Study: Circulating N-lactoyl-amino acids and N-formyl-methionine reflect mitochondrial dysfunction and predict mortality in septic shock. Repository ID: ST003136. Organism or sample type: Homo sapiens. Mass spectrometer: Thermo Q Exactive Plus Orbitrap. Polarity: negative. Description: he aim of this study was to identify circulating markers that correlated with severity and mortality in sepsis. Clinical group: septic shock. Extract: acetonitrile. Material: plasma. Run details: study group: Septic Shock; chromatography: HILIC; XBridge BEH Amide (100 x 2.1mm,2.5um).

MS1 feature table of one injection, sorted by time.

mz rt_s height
161.082 152 4.5e4
201.077 152 4.2e4
584.112 153 5.6e5
296.617 153 5.3e5
206.082 153 5.3e5
374.082 153 5.2e5
75.009 153 4.8e5
207.060 153 4.5e5
471.242 153 3.6e5
103.015 153 3.5e5
209.046 153 3.4e5
213.086 153 3.3e5
76.970 153 3.2e5
317.010 153 3.2e5
344.157 153 3.0e5
512.268 153 2.8e5
196.994 153 2.7e5
261.613 153 2.6e5
336.160 153 2.5e5
469.171 153 2.4e5
657.332 153 2.4e5
293.176 153 2.3e5
155.008 153 2.2e5
312.128 153 2.1e5
510.253 153 2.0e5
343.149 153 1.7e5
73.759 153 1.7e5
184.000 153 1.6e5
106.059 153 1.6e5
95.980 153 1.5e5
88.004 153 1.4e5
157.050 153 1.3e5
170.073 153 1.3e5
275.104 153 1.3e5
173.957 153 1.3e5
293.013 153 1.3e5
170.082 153 1.2e5
452.278 153 1.2e5
333.136 153 1.1e5
520.151 153 1.1e5
218.030 153 1.1e5
446.130 153 1.1e5
626.160 153 1.1e5
427.179 153 1.1e5
122.033 153 1.1e5
597.230 153 1.0e5
287.088 153 1.0e5
147.010 153 9.9e4
273.055 153 9.8e4
310.112 153 9.8e4
200.986 153 9.5e4
174.955 153 9.2e4
127.999 153 8.9e4
164.002 153 8.8e4
277.156 153 8.6e4
102.020 153 8.2e4
203.129 153 8.0e4
96.978 153 7.8e4
97.030 153 7.7e4
99.987 153 7.4e4
487.122 153 6.4e4
171.078 153 6.4e4
159.066 153 6.4e4
169.087 153 6.0e4
265.144 153 6.0e4
393.120 153 5.9e4
185.082 153 5.9e4
197.093 153 5.5e4
116.035 153 5.5e4
600.229 153 5.4e4
187.061 153 5.4e4
193.087 153 4.4e4
246.033 153 4.4e4
343.139 153 4.1e4
119.017 155 8.4e5
192.067 155 5.0e5
331.176 155 4.6e5
448.307 155 4.5e5
113.024 155 4.5e5
92.035 155 3.2e5
289.617 155 3.2e5
311.023 155 3.2e5
250.031 155 2.2e5
117.929 155 2.1e5
171.081 155 1.8e5
570.128 155 1.6e5
189.113 155 1.5e5
263.628 155 1.5e5
503.323 155 1.4e5
79.957 155 1.4e5
199.098 155 1.4e5
262.620 155 1.2e5
304.112 155 1.2e5
122.976 155 1.1e5
143.035 155 1.0e5
350.175 155 1.0e5
195.114 155 1.0e5
114.934 155 1.0e5
143.050 155 8.8e4
227.092 155 8.5e4
181.009 155 7.9e4
172.098 155 7.5e4
456.085 155 7.2e4
219.124 155 6.7e4
181.087 155 6.1e4
187.098 155 6.0e4
155.071 155 5.9e4
325.184 155 5.5e4
114.038 155 5.4e4
371.173 155 5.1e4
111.009 155 3.8e4
347.082 156 7.0e5
232.028 156 6.7e5
510.106 156 6.1e5
348.102 156 5.5e5
202.108 156 5.4e5
143.108 156 5.2e5
295.111 156 4.3e5
169.065 156 3.0e5
488.162 156 3.0e5
197.068 156 2.6e5
488.088 156 2.6e5
285.207 156 2.6e5
488.154 156 2.4e5
197.082 156 1.3e5
229.081 156 1.3e5
215.046 156 1.2e5
158.950 156 1.1e5
120.012 156 1.1e5
514.285 156 1.1e5
182.032 156 1.0e5
165.092 156 1.0e5
241.615 156 1.0e5
214.145 156 1.0e5
295.055 156 1.0e5
263.077 156 9.9e4
265.108 156 9.7e4
284.268 156 9.1e4
342.141 156 8.9e4
161.056 156 8.1e4
173.035 156 7.3e4
357.183 156 7.0e4
170.013 156 6.7e4
173.045 156 6.5e4
343.995 156 6.3e4
215.066 156 5.8e4
241.217 156 5.8e4
335.152 156 5.6e4
672.192 156 5.6e4
186.077 156 4.7e4
573.141 156 4.5e4
77.015 156 3.9e4
625.360 156 3.7e4
108.021 156 3.7e4
389.091 157 5.6e5
103.004 157 5.1e5
445.138 157 5.0e5
451.158 157 3.4e5
275.082 157 2.8e5
325.039 157 2.4e5
977.256 157 2.4e5
93.010 157 1.7e5
90.016 157 1.6e5
90.022 157 1.5e5
173.082 157 1.3e5
332.098 157 1.3e5
880.269 157 1.1e5
283.192 157 1.1e5
190.033 157 1.1e5
341.033 157 1.1e5
526.098 157 1.0e5
115.944 157 9.7e4
199.007 157 9.2e4
112.004 157 9.2e4
180.034 157 7.3e4
473.141 157 7.1e4
162.023 157 6.8e4
192.115 157 6.0e4
269.140 157 4.9e4
301.156 157 4.7e4
79.956 157 4.4e4
299.029 157 4.3e4
344.659 158 1.2e5
511.218 158 1.0e5
92.291 158 8.2e4
135.030 158 7.6e4
99.045 158 7.3e4
567.230 158 6.9e4
118.927 158 6.9e4
860.289 158 6.6e4
139.007 158 6.1e4
737.302 158 5.8e4
132.020 158 5.5e4
234.036 158 5.2e4
225.077 158 4.9e4
233.155 158 4.7e4
87.453 158 4.7e4
185.045 158 4.5e4
193.122 159 4.5e5
213.017 159 4.1e5
761.300 159 4.0e5
219.037 159 3.3e5
524.101 159 3.1e5
92.023 159 2.0e5
777.273 159 1.3e5
105.019 159 9.1e4
547.204 159 7.9e4
154.062 159 7.4e4
82.149 159 6.7e4
553.223 159 4.9e4
165.019 159 4.5e4
639.314 159 4.0e4
118.041 161 2.6e5
131.035 161 2.4e5
210.044 161 2.2e5
215.014 161 1.5e5
221.034 161 1.5e5
117.051 161 1.4e5
115.003 161 1.1e5
98.967 161 9.2e4
171.066 161 8.6e4
858.287 162 2.8e5
479.153 162 2.1e5
119.060 162 1.4e5
136.052 162 1.4e5
551.120 162 1.3e5
271.077 162 8.9e4
482.163 162 8.5e4
183.060 162 7.8e4
212.981 162 6.7e4
89.043 162 5.3e4
117.049 162 5.2e4
665.191 163 2.9e5
406.135 163 2.5e5
598.123 163 1.8e5
87.037 163 1.2e5
369.175 163 1.1e5
601.133 163 7.4e4
579.151 163 6.5e4
198.010 163 5.4e4
451.080 163 4.5e4
673.169 163 4.3e4
268.067 163 3.5e4
126.031 164 3.4e5
576.140 164 1.8e5
627.240 164 1.2e5
553.113 164 9.5e4
687.173 164 6.9e4
174.023 164 6.9e4
203.042 164 6.1e4
432.151 165 8.3e5
554.199 165 5.1e5
110.036 165 4.9e5
293.055 165 2.6e5
469.081 165 1.5e5
90.022 165 1.3e5
125.036 165 8.5e4
480.157 165 4.9e4
416.156 165 4.4e4
816.575 165 3.7e4
227.087 167 1.8e5
87.036 167 1.6e5
87.018 167 8.9e4
90.048 167 6.8e4
117.098 167 6.5e4
215.990 167 5.0e4
283.962 167 4.9e4
87.001 167 4.5e4
363.076 167 3.3e4
538.204 167 3.2e4
117.070 167 3.1e4
147.977 167 2.6e4
257.078 168 2.7e5
369.080 168 1.8e5
615.197 168 1.2e5
255.082 168 7.2e4
90.010 168 6.6e4
763.306 168 5.9e4
221.067 168 5.8e4
239.060 168 5.1e4
442.122 168 4.6e4
317.099 168 3.5e4
119.062 168 3.3e4
197.007 169 6.8e5
87.012 169 3.2e5
117.051 169 1.6e5
265.056 169 8.4e4
320.073 169 7.2e4
125.024 169 5.9e4
473.167 169 5.1e4
104.026 169 3.7e4
172.022 170 1.5e5
227.054 170 7.9e4
784.160 170 7.2e4
345.094 170 6.5e4
405.026 170 6.4e4
163.061 170 3.4e4
141.030 170 3.0e4
143.108 171 5.2e5
200.017 171 4.6e5
131.071 171 4.0e5
169.012 171 3.7e5
159.077 171 1.1e5
106.041 171 1.1e5
548.214 171 6.9e4
119.068 171 5.5e4
90.023 171 4.3e4
113.061 171 4.2e4
156.001 171 4.0e4
352.987 171 2.9e4
87.013 173 1.1e5
71.050 173 8.9e4
196.047 173 6.4e4
151.996 173 5.2e4
310.015 173 4.3e4
307.005 173 3.9e4
290.078 173 3.4e4
220.065 173 3.1e4
241.217 173 2.7e4
117.060 174 1.6e5
203.027 174 9.1e4
218.989 174 8.1e4
288.049 174 6.2e4
178.060 174 4.8e4
806.142 174 4.6e4
215.046 174 3.0e4
154.996 174 2.9e4
117.041 174 2.9e4
117.013 175 7.4e4
178.043 175 5.2e4
139.051 175 3.2e4
176.035 175 3.2e4
144.057 175 2.9e4
542.170 175 2.9e4
368.918 175 2.8e4
246.950 175 2.8e4
133.051 176 1.2e5
125.025 176 6.4e4
117.099 176 5.1e4
130.011 176 5.1e4
132.075 176 3.7e4
573.102 176 3.1e4
625.359 176 2.9e4
128.035 177 3.0e5
454.172 177 5.2e4
178.044 177 5.2e4
136.040 177 4.7e4
117.062 177 3.3e4
89.035 177 2.8e4
171.020 177 2.7e4
614.096 177 2.6e4
84.009 179 1.9e5
546.083 179 7.4e4
172.098 179 7.0e4
300.039 179 5.8e4
87.020 179 4.5e4
753.298 179 4.2e4
446.130 179 3.8e4
158.912 179 3.7e4
217.089 179 3.6e4
291.049 179 3.4e4
110.000 179 2.8e4
526.080 179 2.7e4
147.066 180 3.5e5
99.009 180 2.6e5
284.089 180 2.6e5
91.040 180 1.1e5
561.182 180 6.1e4
199.059 180 6.1e4
551.213 180 5.7e4
341.110 180 5.1e4
402.213 180 3.2e4
91.030 181 2.7e5
117.052 181 1.3e5
86.970 181 8.6e4
125.025 181 5.3e4
253.217 181 3.7e4
654.252 181 3.5e4
136.991 181 3.3e4
102.010 181 3.1e4
124.052 181 2.8e4
161.045 182 3.9e5
190.994 182 8.5e4
263.054 182 5.4e4
120.057 182 4.1e4
366.093 182 3.7e4
570.196 182 3.5e4
362.084 182 3.4e4
141.031 182 3.2e4
363.095 182 3.2e4
556.205 182 3.0e4
177.040 183 2.2e5
127.001 183 2.0e5
344.157 183 1.2e5
454.133 183 9.1e4
203.033 183 6.3e4
573.195 183 5.3e4
269.014 183 4.9e4
473.141 183 4.2e4
547.204 183 3.7e4
